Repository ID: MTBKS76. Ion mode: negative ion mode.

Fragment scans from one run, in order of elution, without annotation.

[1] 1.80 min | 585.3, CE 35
{mz=367.2 int=100 | mz=409.1 int=29 | mz=368.1 int=19 | mz=539.5 int=18 | mz=410.1 int=9 | mz=349.0 int=9 | mz=538.5 int=9 | mz=235.1 int=8 | mz=516.8 int=7 | mz=421.3 int=6 | mz=515.9 int=4 | mz=502.0 int=3 | mz=540.6 int=3 | mz=517.7 int=3 | mz=541.9 int=2 | mz=450.7 int=2}

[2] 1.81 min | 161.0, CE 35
{mz=161.0 int=100 | mz=124.9 int=59 | mz=130.9 int=16 | mz=126.0 int=14 | mz=142.9 int=14 | mz=116.9 int=13 | mz=96.9 int=12 | mz=98.9 int=9 | mz=115.8 int=5 | mz=89.0 int=5 | mz=103.0 int=3 | mz=78.8 int=2 | mz=126.7 int=2 | mz=79.8 int=2 | mz=84.9 int=2 | mz=113.0 int=2 | mz=120.0 int=2 | mz=87.1 int=1 | mz=102.2 int=1 | mz=137.3 int=1 | mz=144.8 int=1}

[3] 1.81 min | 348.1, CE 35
{mz=304.0 int=100 | mz=206.9 int=95 | mz=290.8 int=41 | mz=305.0 int=18 | mz=208.0 int=14 | mz=292.9 int=7 | mz=291.9 int=4 | mz=306.0 int=3 | mz=302.8 int=2}

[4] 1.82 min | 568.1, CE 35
{mz=347.9 int=100 | mz=521.8 int=29 | mz=304.1 int=19 | mz=498.6 int=17 | mz=522.7 int=14 | mz=500.6 int=14 | mz=207.1 int=13 | mz=499.7 int=10 | mz=510.9 int=10 | mz=520.9 int=9 | mz=524.8 int=8 | mz=432.4 int=7 | mz=508.8 int=6 | mz=348.9 int=6 | mz=466.9 int=4 | mz=476.5 int=3 | mz=550.4 int=3 | mz=480.8 int=3 | mz=303.3 int=3 | mz=450.2 int=3 | mz=538.7 int=3 | mz=322.9 int=3 | mz=412.6 int=2 | mz=218.8 int=2 | mz=484.8 int=2 | mz=269.0 int=2 | mz=326.7 int=2 | mz=402.2 int=2 | mz=430.7 int=2 | mz=294.9 int=2 | mz=414.7 int=2}

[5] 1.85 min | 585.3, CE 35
{mz=367.1 int=100 | mz=368.2 int=24 | mz=409.2 int=22 | mz=235.1 int=15 | mz=539.7 int=13 | mz=537.8 int=11 | mz=540.6 int=9 | mz=538.7 int=8 | mz=515.7 int=7 | mz=410.1 int=6 | mz=349.3 int=4 | mz=567.4 int=4 | mz=460.7 int=4 | mz=565.7 int=3 | mz=421.3 int=3 | mz=542.1 int=3 | mz=517.8 int=3 | mz=500.4 int=3 | mz=431.6 int=3 | mz=518.7 int=2 | mz=364.9 int=2 | mz=217.1 int=2 | mz=450.0 int=2}

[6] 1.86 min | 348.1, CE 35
{mz=304.0 int=100 | mz=207.0 int=98 | mz=290.9 int=49 | mz=305.0 int=21 | mz=208.0 int=13 | mz=292.9 int=6 | mz=291.9 int=5 | mz=305.9 int=3 | mz=320.9 int=2}

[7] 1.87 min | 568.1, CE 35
{mz=347.9 int=100 | mz=521.7 int=22 | mz=520.7 int=22 | mz=500.8 int=18 | mz=206.9 int=18 | mz=304.0 int=16 | mz=499.8 int=13 | mz=524.5 int=13 | mz=522.8 int=13 | mz=348.9 int=11 | mz=523.5 int=6 | mz=498.7 int=6 | mz=435.0 int=5 | mz=408.6 int=4 | mz=509.8 int=4 | mz=431.3 int=4 | mz=548.6 int=4 | mz=552.6 int=4 | mz=505.2 int=4 | mz=480.7 int=4 | mz=476.6 int=3 | mz=482.7 int=3 | mz=305.3 int=3 | mz=511.0 int=3 | mz=381.9 int=2 | mz=466.9 int=2 | mz=324.7 int=2 | mz=477.9 int=2 | mz=421.9 int=2 | mz=511.9 int=2 | mz=346.3 int=2}

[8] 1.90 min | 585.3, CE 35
{mz=367.2 int=100 | mz=409.2 int=25 | mz=368.0 int=18 | mz=539.8 int=10 | mz=235.2 int=10 | mz=538.8 int=9 | mz=538.0 int=8 | mz=516.8 int=8 | mz=528.5 int=6 | mz=410.2 int=6 | mz=349.2 int=6 | mz=540.8 int=5 | mz=566.8 int=5 | mz=518.9 int=4 | mz=217.1 int=4 | mz=517.9 int=4 | mz=495.6 int=4 | mz=526.8 int=4 | mz=565.7 int=4 | mz=492.8 int=3 | mz=542.3 int=3 | mz=450.0 int=2 | mz=557.0 int=2 | mz=421.1 int=2}

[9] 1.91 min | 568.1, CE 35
{mz=347.8 int=100 | mz=521.5 int=21 | mz=207.1 int=20 | mz=500.6 int=18 | mz=304.0 int=15 | mz=522.6 int=12 | mz=523.4 int=11 | mz=347.2 int=10 | mz=524.5 int=9 | mz=510.6 int=8 | mz=520.2 int=8 | mz=348.8 int=7 | mz=499.9 int=6 | mz=476.8 int=5 | mz=414.3 int=5 | mz=323.0 int=4 | mz=432.8 int=4 | mz=549.8 int=4 | mz=479.3 int=4 | mz=549.0 int=4 | mz=525.2 int=4 | mz=498.8 int=4 | mz=324.1 int=3 | mz=377.8 int=3 | mz=548.0 int=3 | mz=345.6 int=2 | mz=430.6 int=2 | mz=261.8 int=2 | mz=256.8 int=2 | mz=221.1 int=2}

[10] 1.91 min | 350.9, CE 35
{mz=292.8 int=100 | mz=306.0 int=26 | mz=209.0 int=21 | mz=291.8 int=17 | mz=290.9 int=12 | mz=293.8 int=9 | mz=306.9 int=8 | mz=322.8 int=7 | mz=305.0 int=6 | mz=303.8 int=5 | mz=294.9 int=4 | mz=208.0 int=4 | mz=307.9 int=3 | mz=308.9 int=3 | mz=206.9 int=3 | mz=282.7 int=3 | mz=174.9 int=2}

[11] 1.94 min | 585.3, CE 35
{mz=367.2 int=100 | mz=409.2 int=36 | mz=368.1 int=17 | mz=538.8 int=13 | mz=539.7 int=9 | mz=537.9 int=8 | mz=410.1 int=7 | mz=349.3 int=7 | mz=235.1 int=7 | mz=540.9 int=5 | mz=516.7 int=5 | mz=567.9 int=4 | mz=541.9 int=3 | mz=421.4 int=3 | mz=448.6 int=3 | mz=517.9 int=3 | mz=501.9 int=2}

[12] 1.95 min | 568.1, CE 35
{mz=347.9 int=100 | mz=521.8 int=28 | mz=500.8 int=20 | mz=304.1 int=18 | mz=522.8 int=16 | mz=207.2 int=14 | mz=520.7 int=12 | mz=508.9 int=10 | mz=218.9 int=7 | mz=498.7 int=6 | mz=523.8 int=6 | mz=432.8 int=6 | mz=348.9 int=6 | mz=497.8 int=5 | mz=524.8 int=5 | mz=477.9 int=4 | mz=549.1 int=3 | mz=430.7 int=3 | mz=478.7 int=3 | mz=482.5 int=3 | mz=509.9 int=3 | mz=511.7 int=2 | mz=499.5 int=2 | mz=413.0 int=2 | mz=538.7 int=2 | mz=416.2 int=2 | mz=443.9 int=2}

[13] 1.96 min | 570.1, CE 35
{mz=347.9 int=100 | mz=523.5 int=94 | mz=524.6 int=59 | mz=502.8 int=30 | mz=348.9 int=29 | mz=416.8 int=24 | mz=304.0 int=21 | mz=526.7 int=18 | mz=207.0 int=17 | mz=501.3 int=15 | mz=502.1 int=15 | mz=500.3 int=12 | mz=350.0 int=8 | mz=510.8 int=8 | mz=415.7 int=7 | mz=553.0 int=7 | mz=551.9 int=7 | mz=550.9 int=7 | mz=432.9 int=6 | mz=508.9 int=5 | mz=525.5 int=5 | mz=220.8 int=5 | mz=510.0 int=4 | mz=484.7 int=4 | mz=305.2 int=4 | mz=485.6 int=3 | mz=513.1 int=3 | mz=411.0 int=3 | mz=456.1 int=3 | mz=488.0 int=3 | mz=498.9 int=3 | mz=458.5 int=3 | mz=327.2 int=3 | mz=409.6 int=2 | mz=547.8 int=2 | mz=329.1 int=2}

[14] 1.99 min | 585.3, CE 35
{mz=367.1 int=100 | mz=409.2 int=23 | mz=368.2 int=20 | mz=539.7 int=10 | mz=235.1 int=10 | mz=537.8 int=8 | mz=538.8 int=5 | mz=516.6 int=5 | mz=349.0 int=5 | mz=410.0 int=4 | mz=492.8 int=3 | mz=421.2 int=3 | mz=517.7 int=2 | mz=521.0 int=2 | mz=528.6 int=2 | mz=494.0 int=2 | mz=495.7 int=2 | mz=217.1 int=2 | mz=350.4 int=2 | mz=235.9 int=2}

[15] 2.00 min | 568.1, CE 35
{mz=347.9 int=100 | mz=522.7 int=33 | mz=521.8 int=25 | mz=207.1 int=21 | mz=500.7 int=19 | mz=304.0 int=18 | mz=520.5 int=14 | mz=499.6 int=12 | mz=498.8 int=10 | mz=548.3 int=6 | mz=508.3 int=6 | mz=523.6 int=5 | mz=414.7 int=4 | mz=509.2 int=4 | mz=342.9 int=3 | mz=408.6 int=3 | mz=456.1 int=3 | mz=550.6 int=3 | mz=412.8 int=3 | mz=319.7 int=3 | mz=391.4 int=3 | mz=430.9 int=3 | mz=432.7 int=2 | mz=454.9 int=2}

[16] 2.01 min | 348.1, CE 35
{mz=304.0 int=100 | mz=207.0 int=91 | mz=290.9 int=45 | mz=305.0 int=16 | mz=208.0 int=12 | mz=292.8 int=6 | mz=291.9 int=3 | mz=306.0 int=2 | mz=280.8 int=2}

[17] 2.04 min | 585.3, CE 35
{mz=367.1 int=100 | mz=409.3 int=26 | mz=368.2 int=14 | mz=538.8 int=12 | mz=539.9 int=10 | mz=235.1 int=7 | mz=349.1 int=6 | mz=537.8 int=6 | mz=516.6 int=5 | mz=421.2 int=4 | mz=410.3 int=4 | mz=515.5 int=4 | mz=566.6 int=3 | mz=502.1 int=3 | mz=363.9 int=3 | mz=517.6 int=2 | mz=526.5 int=2 | mz=567.6 int=2}

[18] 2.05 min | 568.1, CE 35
{mz=347.8 int=100 | mz=304.1 int=22 | mz=522.6 int=22 | mz=520.7 int=20 | mz=500.2 int=17 | mz=207.1 int=16 | mz=501.0 int=13 | mz=521.7 int=13 | mz=498.6 int=11 | mz=523.8 int=10 | mz=510.8 int=9 | mz=524.8 int=8 | mz=533.1 int=6 | mz=508.8 int=5 | mz=476.8 int=5 | mz=410.6 int=5 | mz=484.9 int=4 | mz=348.8 int=4 | mz=430.7 int=4 | mz=539.2 int=4 | mz=497.5 int=3 | mz=392.8 int=3 | mz=550.7 int=3 | mz=478.9 int=3 | mz=549.8 int=2 | mz=325.1 int=2 | mz=271.1 int=2 | mz=516.8 int=2 | mz=416.2 int=2}

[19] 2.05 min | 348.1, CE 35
{mz=207.0 int=100 | mz=304.0 int=100 | mz=290.9 int=45 | mz=305.0 int=21 | mz=208.0 int=13 | mz=291.9 int=5 | mz=292.8 int=3 | mz=306.0 int=3}

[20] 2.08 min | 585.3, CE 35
{mz=367.1 int=100 | mz=368.0 int=21 | mz=409.1 int=20 | mz=538.7 int=12 | mz=235.1 int=8 | mz=539.6 int=8 | mz=421.2 int=7 | mz=540.8 int=5 | mz=516.0 int=5 | mz=410.3 int=5 | mz=537.7 int=4 | mz=565.5 int=4 | mz=526.6 int=4 | mz=541.7 int=3 | mz=349.1 int=3 | mz=516.9 int=3 | mz=518.4 int=3 | mz=528.8 int=3 | mz=362.9 int=2 | mz=287.0 int=2 | mz=364.8 int=2 | mz=495.7 int=2 | mz=432.7 int=2 | mz=448.9 int=2}

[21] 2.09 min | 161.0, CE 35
{mz=160.9 int=100 | mz=125.0 int=49 | mz=116.7 int=10 | mz=116.0 int=10 | mz=99.1 int=6 | mz=115.1 int=5 | mz=142.8 int=4 | mz=132.8 int=4 | mz=88.9 int=3 | mz=126.8 int=3 | mz=120.7 int=3 | mz=141.9 int=2 | mz=103.0 int=2 | mz=140.8 int=2 | mz=101.0 int=2 | mz=84.7 int=2 | mz=130.8 int=2 | mz=84.1 int=1}

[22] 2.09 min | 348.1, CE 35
{mz=207.0 int=100 | mz=304.0 int=98 | mz=290.9 int=46 | mz=305.0 int=21 | mz=208.1 int=12 | mz=292.9 int=12 | mz=292.0 int=4 | mz=306.1 int=3 | mz=280.9 int=2}

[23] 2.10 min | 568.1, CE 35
{mz=347.8 int=100 | mz=522.8 int=27 | mz=498.7 int=20 | mz=207.0 int=17 | mz=500.9 int=16 | mz=304.0 int=14 | mz=520.7 int=9 | mz=521.8 int=9 | mz=531.6 int=8 | mz=500.1 int=7 | mz=413.7 int=7 | mz=497.9 int=5 | mz=478.7 int=5 | mz=523.7 int=5 | mz=432.8 int=5 | mz=548.6 int=4 | mz=327.3 int=4 | mz=508.9 int=4 | mz=219.0 int=4 | mz=492.8 int=4 | mz=549.7 int=3 | mz=477.7 int=3 | mz=348.9 int=3 | mz=453.0 int=3 | mz=219.9 int=3 | mz=545.2 int=2 | mz=541.6 int=2 | mz=539.7 int=2 | mz=354.7 int=2 | mz=511.2 int=2}

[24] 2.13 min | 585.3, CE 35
{mz=367.1 int=100 | mz=409.1 int=20 | mz=539.7 int=20 | mz=368.2 int=18 | mz=235.1 int=13 | mz=538.7 int=12 | mz=349.0 int=8 | mz=537.6 int=7 | mz=421.1 int=6 | mz=565.8 int=5 | mz=410.1 int=5 | mz=526.7 int=5 | mz=217.1 int=4 | mz=516.9 int=3 | mz=448.6 int=3 | mz=492.9 int=3 | mz=215.1 int=3 | mz=286.9 int=3 | mz=554.4 int=3 | mz=566.7 int=3 | mz=518.3 int=3 | mz=447.9 int=3 | mz=377.1 int=2 | mz=540.7 int=2 | mz=481.9 int=2}

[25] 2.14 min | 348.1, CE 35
{mz=304.0 int=100 | mz=207.0 int=98 | mz=290.8 int=46 | mz=305.0 int=22 | mz=208.0 int=12 | mz=292.8 int=6 | mz=291.8 int=5 | mz=306.0 int=2 | mz=320.9 int=2}

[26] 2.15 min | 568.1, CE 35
{mz=347.9 int=100 | mz=520.8 int=22 | mz=521.7 int=21 | mz=206.9 int=21 | mz=500.7 int=20 | mz=498.7 int=20 | mz=522.8 int=15 | mz=499.7 int=15 | mz=304.1 int=14 | mz=548.7 int=10 | mz=326.9 int=8 | mz=505.6 int=7 | mz=219.0 int=7 | mz=540.4 int=6 | mz=510.9 int=5 | mz=414.5 int=5 | mz=509.0 int=5 | mz=519.8 int=5 | mz=524.3 int=4 | mz=472.2 int=4 | mz=348.8 int=4 | mz=476.2 int=4 | mz=471.1 int=4 | mz=208.1 int=4 | mz=391.0 int=4 | mz=462.7 int=3 | mz=368.7 int=3 | mz=484.8 int=3 | mz=509.9 int=3 | mz=305.0 int=3 | mz=285.0 int=3 | mz=410.8 int=3 | mz=350.9 int=3 | mz=392.8 int=3 | mz=432.8 int=3 | mz=504.8 int=2}

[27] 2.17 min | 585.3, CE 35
{mz=367.1 int=100 | mz=409.1 int=27 | mz=368.1 int=26 | mz=539.7 int=16 | mz=349.1 int=10 | mz=538.6 int=8 | mz=516.6 int=7 | mz=537.6 int=7 | mz=235.3 int=7 | mz=421.1 int=6 | mz=540.8 int=5 | mz=560.7 int=5 | mz=410.3 int=4 | mz=542.7 int=4 | mz=567.5 int=3 | mz=515.8 int=3 | mz=566.4 int=3 | mz=362.9 int=3 | mz=448.8 int=3 | mz=526.7 int=3 | mz=457.5 int=3 | mz=557.7 int=3 | mz=217.0 int=3 | mz=448.2 int=2 | mz=542.0 int=2 | mz=215.1 int=2 | mz=364.8 int=2 | mz=494.6 int=2 | mz=287.0 int=2 | mz=498.0 int=2}

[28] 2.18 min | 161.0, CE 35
{mz=161.0 int=100 | mz=125.0 int=45 | mz=143.0 int=4 | mz=117.0 int=3 | mz=126.0 int=3 | mz=118.8 int=3 | mz=96.9 int=2 | mz=127.0 int=2 | mz=112.9 int=2 | mz=131.0 int=2 | mz=73.1 int=2 | mz=114.9 int=1 | mz=116.1 int=1 | mz=129.8 int=1 | mz=101.0 int=1}

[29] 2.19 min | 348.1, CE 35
{mz=207.0 int=100 | mz=303.9 int=97 | mz=290.8 int=43 | mz=305.0 int=22 | mz=208.0 int=14 | mz=292.9 int=6 | mz=291.9 int=4 | mz=306.0 int=3 | mz=281.0 int=2}

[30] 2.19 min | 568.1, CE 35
{mz=347.9 int=100 | mz=500.7 int=20 | mz=522.8 int=19 | mz=498.7 int=18 | mz=207.1 int=15 | mz=304.0 int=11 | mz=520.2 int=9 | mz=521.7 int=9 | mz=499.5 int=7 | mz=509.0 int=7 | mz=432.8 int=5 | mz=549.7 int=4 | mz=410.8 int=3 | mz=550.7 int=3 | mz=414.8 int=3 | mz=549.0 int=3 | mz=542.9 int=3 | mz=482.8 int=2 | mz=349.1 int=2 | mz=477.7 int=2 | mz=523.6 int=2}

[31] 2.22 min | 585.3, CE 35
{mz=367.2 int=100 | mz=409.1 int=29 | mz=368.1 int=24 | mz=516.7 int=14 | mz=538.8 int=13 | mz=537.9 int=10 | mz=539.6 int=9 | mz=518.7 int=7 | mz=349.1 int=6 | mz=540.6 int=5 | mz=566.9 int=5 | mz=526.9 int=5 | mz=430.9 int=4 | mz=567.6 int=4 | mz=235.0 int=4 | mz=365.2 int=4 | mz=541.3 int=4 | mz=515.7 int=3 | mz=544.7 int=3 | mz=542.5 int=3 | mz=431.7 int=3 | mz=528.8 int=3 | mz=421.0 int=3 | mz=233.1 int=3 | mz=564.9 int=3 | mz=215.1 int=2 | mz=473.3 int=2 | mz=568.7 int=2 | mz=565.8 int=2 | mz=547.6 int=2 | mz=502.7 int=2}

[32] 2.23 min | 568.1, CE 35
{mz=347.9 int=100 | mz=521.8 int=20 | mz=520.6 int=19 | mz=500.8 int=16 | mz=304.2 int=15 | mz=207.0 int=14 | mz=499.7 int=13 | mz=498.5 int=12 | mz=522.6 int=12 | mz=510.7 int=6 | mz=523.8 int=5 | mz=432.9 int=4 | mz=548.7 int=3 | mz=325.1 int=3 | mz=348.9 int=3 | mz=478.7 int=3 | mz=477.7 int=2 | mz=208.0 int=2 | mz=509.8 int=2 | mz=470.4 int=2 | mz=479.7 int=2 | mz=218.9 int=2 | mz=161.0 int=2}

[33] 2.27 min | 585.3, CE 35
{mz=367.1 int=100 | mz=368.2 int=33 | mz=409.3 int=24 | mz=410.1 int=10 | mz=538.8 int=9 | mz=539.8 int=9 | mz=516.7 int=8 | mz=349.2 int=8 | mz=537.9 int=7 | mz=235.0 int=7 | mz=501.1 int=6 | mz=517.8 int=6 | mz=540.5 int=5 | mz=541.1 int=5 | mz=566.7 int=4 | mz=567.8 int=4 | mz=286.9 int=3 | mz=431.8 int=3 | mz=364.8 int=3 | mz=537.2 int=3 | mz=447.8 int=3 | mz=497.5 int=3 | mz=336.9 int=3 | mz=465.3 int=2 | mz=527.8 int=2 | mz=515.6 int=2 | mz=360.8 int=2 | mz=500.0 int=2}

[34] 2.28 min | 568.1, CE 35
{mz=348.0 int=100 | mz=521.7 int=23 | mz=207.1 int=22 | mz=304.1 int=19 | mz=520.6 int=16 | mz=500.7 int=14 | mz=498.8 int=10 | mz=522.6 int=10 | mz=432.4 int=9 | mz=499.6 int=8 | mz=525.0 int=7 | mz=533.1 int=6 | mz=324.9 int=6 | mz=508.9 int=6 | mz=543.9 int=5 | mz=549.5 int=4 | mz=431.0 int=4 | mz=548.8 int=4 | mz=510.7 int=3 | mz=531.5 int=3 | mz=530.9 int=3 | mz=482.1 int=3 | mz=540.5 int=3 | mz=559.3 int=2 | mz=408.6 int=2 | mz=476.9 int=2 | mz=410.6 int=2 | mz=541.7 int=2 | mz=208.1 int=2}

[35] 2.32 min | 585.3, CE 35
{mz=367.2 int=100 | mz=409.1 int=25 | mz=539.7 int=21 | mz=368.2 int=17 | mz=538.8 int=14 | mz=516.7 int=12 | mz=537.5 int=8 | mz=235.1 int=7 | mz=515.6 int=6 | mz=364.8 int=5 | mz=566.5 int=5 | mz=448.9 int=5 | mz=542.9 int=4 | mz=349.3 int=4 | mz=540.7 int=4 | mz=564.8 int=3 | mz=236.3 int=3 | mz=528.7 int=3 | mz=493.8 int=3 | mz=217.0 int=3 | mz=448.1 int=2 | mz=410.6 int=2 | mz=565.4 int=2 | mz=338.9 int=2 | mz=464.9 int=2}

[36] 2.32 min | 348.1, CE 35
{mz=304.0 int=100 | mz=206.9 int=97 | mz=290.8 int=40 | mz=305.0 int=24 | mz=208.0 int=12 | mz=292.9 int=9 | mz=291.9 int=3 | mz=306.1 int=3 | mz=320.9 int=2}

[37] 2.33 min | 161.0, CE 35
{mz=160.9 int=100 | mz=124.9 int=60 | mz=116.9 int=27 | mz=142.9 int=19 | mz=116.3 int=12 | mz=86.9 int=6 | mz=89.0 int=5 | mz=115.1 int=5 | mz=133.0 int=5 | mz=131.0 int=4 | mz=73.0 int=4 | mz=118.9 int=3 | mz=126.2 int=3 | mz=132.1 int=3 | mz=85.2 int=2 | mz=129.9 int=2 | mz=94.8 int=2}

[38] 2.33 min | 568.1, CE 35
{mz=347.8 int=100 | mz=207.0 int=31 | mz=522.6 int=25 | mz=498.8 int=23 | mz=521.6 int=17 | mz=520.5 int=15 | mz=499.9 int=13 | mz=304.0 int=13 | mz=500.8 int=12 | mz=523.7 int=7 | mz=547.0 int=5 | mz=511.0 int=5 | mz=548.7 int=5 | mz=568.2 int=5 | mz=476.7 int=4 | mz=326.8 int=4 | mz=550.9 int=3 | mz=414.8 int=3 | mz=348.5 int=3 | mz=524.4 int=3 | mz=432.5 int=3 | mz=219.0 int=3 | mz=406.0 int=2 | mz=392.7 int=2}

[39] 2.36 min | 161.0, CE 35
{mz=160.9 int=100 | mz=124.9 int=35 | mz=142.9 int=9 | mz=131.0 int=8 | mz=116.9 int=8 | mz=84.9 int=6 | mz=133.0 int=5 | mz=98.9 int=5 | mz=146.0 int=3 | mz=125.9 int=3 | mz=118.1 int=2 | mz=115.0 int=2 | mz=113.0 int=2}

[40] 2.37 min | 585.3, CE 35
{mz=367.1 int=100 | mz=409.1 int=23 | mz=538.7 int=21 | mz=539.6 int=19 | mz=235.2 int=11 | mz=516.2 int=9 | mz=515.6 int=9 | mz=368.0 int=9 | mz=410.2 int=8 | mz=518.9 int=7 | mz=557.8 int=6 | mz=566.7 int=6 | mz=496.0 int=5 | mz=516.8 int=5 | mz=350.5 int=5 | mz=449.8 int=5 | mz=528.9 int=4 | mz=416.9 int=4 | mz=537.6 int=3 | mz=349.2 int=3 | mz=464.5 int=3 | mz=543.0 int=3 | mz=215.2 int=3 | mz=431.6 int=3 | mz=527.0 int=2 | mz=493.8 int=2 | mz=420.9 int=2 | mz=536.8 int=2 | mz=511.9 int=2}
